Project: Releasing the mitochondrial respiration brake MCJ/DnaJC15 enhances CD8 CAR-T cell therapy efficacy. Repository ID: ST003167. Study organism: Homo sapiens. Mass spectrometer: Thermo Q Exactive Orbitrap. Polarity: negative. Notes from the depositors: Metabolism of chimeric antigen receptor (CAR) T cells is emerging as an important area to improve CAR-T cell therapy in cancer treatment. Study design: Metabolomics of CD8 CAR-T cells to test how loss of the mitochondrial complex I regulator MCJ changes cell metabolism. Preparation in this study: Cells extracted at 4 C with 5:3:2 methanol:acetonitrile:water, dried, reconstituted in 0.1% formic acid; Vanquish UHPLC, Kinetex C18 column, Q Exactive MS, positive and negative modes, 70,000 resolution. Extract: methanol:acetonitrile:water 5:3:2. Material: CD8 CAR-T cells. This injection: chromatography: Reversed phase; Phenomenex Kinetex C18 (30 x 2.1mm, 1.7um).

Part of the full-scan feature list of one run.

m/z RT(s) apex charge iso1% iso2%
330.801 13 1.4e5 - - -
328.804 13 1.2e5 - - -
388.760 13 9.2e4 - - -
332.798 13 8.6e4 - - -
552.682 13 7.4e4 - - -
530.701 13 7.3e4 - - -
494.723 13 5.5e4 - - -
390.757 13 5.1e4 - - -
492.727 13 4.2e4 - - -
550.684 13 4.2e4 - - -
554.679 13 4.2e4 - - -
532.698 13 3.6e4 - - -
528.703 13 3.5e4 - - -
274.840 13 3.5e4 - - -
350.786 14 2.7e5 - - -
410.742 14 2.0e5 - - -
468.700 14 1.7e5 - - -
328.757 14 1.6e5 - - -
354.780 14 1.5e5 - - -
408.745 14 1.3e5 - - -
470.698 14 1.3e5 - - -
412.739 14 1.2e5 - - -
444.674 14 1.1e5 - - -
442.677 14 1.0e5 - - -
502.633 14 1.0e5 - - -
526.659 14 1.0e5 - - -
560.591 14 8.9e4 - - -
528.656 14 8.8e4 - - -
562.588 14 8.2e4 - - -
500.636 14 7.4e4 - - -
504.630 14 7.3e4 - - -
466.703 14 7.2e4 - - -
446.671 14 7.2e4 - - -
384.718 14 6.8e4 - - -
386.715 14 6.6e4 - - -
584.617 14 6.4e4 - - -
530.653 14 4.9e4 - - -
386.763 14 4.7e4 - - -
564.586 14 4.5e4 - - -
646.570 14 4.4e4 - - -
414.736 14 4.0e4 - - -
434.768 14 3.9e4 - - -
440.680 14 3.8e4 - - -
524.661 14 3.7e4 - - -
388.712 14 3.7e4 - - -
356.777 14 3.6e4 - - -
436.765 14 3.5e4 - - -
382.721 14 2.8e4 - - -
392.752 14 2.6e4 - - -
318.869 14 2.0e4 - - -
102.955 14 2.0e6 1 2 66
268.801 14 1.5e6 - - -
270.798 14 9.5e5 - - -
266.804 14 9.2e5 - - -
152.883 14 6.5e5 - - -
150.886 14 6.2e5 - - -
210.842 14 6.0e5 - - -
208.845 14 4.7e5 - - -
236.866 14 4.6e5 - - -
294.824 14 3.8e5 - - -
292.828 14 3.8e5 - - -
352.783 14 3.3e5 - - -
272.795 14 3.2e5 - - -
212.839 14 3.0e5 - - -
326.760 14 1.9e5 - - -
292.845 14 1.7e5 - - -
290.848 14 1.2e5 - - -
324.763 14 1.1e5 - - -
336.788 14 9.0e4 - - -
79.955 14 7.9e4 - - -
294.842 14 7.5e4 - - -
330.754 14 7.3e4 - - -
232.889 14 6.5e4 - - -
558.594 14 5.9e4 - - -
360.832 14 5.8e4 - - -
510.665 14 5.8e4 - - -
454.703 14 5.5e4 - - -
570.621 14 5.4e4 - - -
568.624 14 5.3e4 - - -
478.729 14 4.7e4 - - -
512.662 14 4.7e4 - - -
350.803 14 4.4e4 - - -
274.792 14 4.4e4 - - -
550.638 14 4.3e4 - - -
404.776 14 3.8e4 - - -
548.641 14 3.8e4 - - -
378.807 14 3.4e4 - - -
584.843 14 3.4e4 - - -
490.682 14 2.9e4 - - -
608.597 14 2.6e4 - - -
316.872 14 2.6e4 - - -
314.893 14 1.9e4 - - -
382.880 14 1.8e4 - - -
374.830 14 1.8e4 - - -
92.927 14 1.3e7 - - -
94.924 14 8.8e6 - - -
215.032 14 5.3e6 1 6 32
96.921 14 1.5e6 - - -
234.868 14 7.4e5 - - -
278.830 14 6.0e5 - - -
276.833 14 4.5e5 - - -
218.874 14 3.9e5 - - -
220.871 14 3.5e5 - - -
280.827 14 2.8e5 - - -
410.967 14 2.6e5 - - -
412.964 14 2.5e5 - - -
302.856 14 2.4e5 - - -
300.877 14 1.5e5 - - -
302.874 14 1.4e5 - - -
304.853 14 1.4e5 - - -
468.926 14 1.4e5 - - -
162.911 14 1.3e5 - - -
362.812 14 1.3e5 - - -
472.920 14 9.7e4 - - -
222.868 14 9.6e4 - - -
417.155 14 8.8e4 - - -
528.882 14 8.7e4 - - -
238.089 14 8.0e4 - - -
108.901 14 7.2e4 - - -
346.817 14 7.0e4 - - -
420.771 14 6.7e4 - - -
282.824 14 6.6e4 - - -
418.774 14 6.4e4 - - -
586.841 14 6.3e4 - - -
530.879 14 5.9e4 - - -
222.915 14 5.9e4 - - -
338.785 14 5.5e4 - - -
452.706 14 5.0e4 - - -
462.735 14 4.9e4 - - -
357.002 14 4.8e4 - - -
334.792 14 4.7e4 - - -
588.837 14 4.7e4 - - -
344.820 14 4.6e4 - - -
284.775 14 4.4e4 - - -
304.871 14 4.4e4 - - -
332.016 14 4.1e4 - - -
276.055 14 3.8e4 - - -
422.767 14 3.5e4 - - -
464.732 14 3.5e4 - - -
217.047 14 3.5e4 - - -
110.898 14 3.5e4 - - -
476.733 14 3.2e4 - - -
480.727 14 3.2e4 - - -
428.820 14 3.1e4 - - -
174.930 14 2.8e4 - - -
334.013 14 2.5e4 - - -
426.823 14 2.3e4 - - -
316.890 14 2.3e4 - - -
224.912 14 2.2e4 - - -
250.843 14 2.2e4 - - -
494.968 14 2.1e4 - - -
500.711 14 2.0e4 - - -
376.827 14 1.6e4 - - -
237.091 15 1.4e7 1 8 5
295.050 15 4.5e6 1 8 35
100.945 15 3.5e6 - - -
216.098 15 9.6e5 1 8 -
244.897 15 5.9e5 - - -
353.009 15 4.1e5 1 8 71
145.061 15 3.8e5 1 5 -
82.953 15 3.4e5 - - -
286.862 15 3.4e5 - - -
228.902 15 3.2e5 - - -
288.859 15 3.0e5 - - -
497.172 15 2.7e5 1 26 -
160.914 15 2.2e5 - - -
230.900 15 2.1e5 - - -
470.923 15 2.1e5 - - -
296.890 15 2.1e5 - - -
238.931 15 1.9e5 - - -
246.894 15 1.8e5 - - -
363.038 15 1.7e5 - - -
312.885 15 1.7e5 - - -
170.943 15 1.6e5 - - -
360.815 15 1.3e5 - - -
420.996 15 1.3e5 - - -
310.906 15 1.3e5 - - -
274.058 15 1.3e5 - - -
176.909 15 1.1e5 - - -
298.887 15 1.1e5 - - -
242.918 15 1.1e5 - - -
370.844 15 1.1e5 - - -
320.935 15 1.0e5 - - -
203.020 15 9.7e4 - - -
290.856 15 9.6e4 - - -
422.993 15 9.5e4 - - -
312.903 15 9.4e4 - - -
414.961 15 8.8e4 - - -
480.952 15 8.7e4 - - -
478.955 15 8.7e4 - - -
84.950 15 8.5e4 - - -
244.915 15 8.4e4 - - -
118.050 15 8.4e4 - - -
238.863 15 7.8e4 - - -
474.964 15 7.2e4 - - -
488.984 15 7.1e4 - - -
532.923 15 6.7e4 - - -
240.929 15 6.6e4 - - -
378.893 15 6.6e4 - - -
299.043 15 6.6e4 - - -
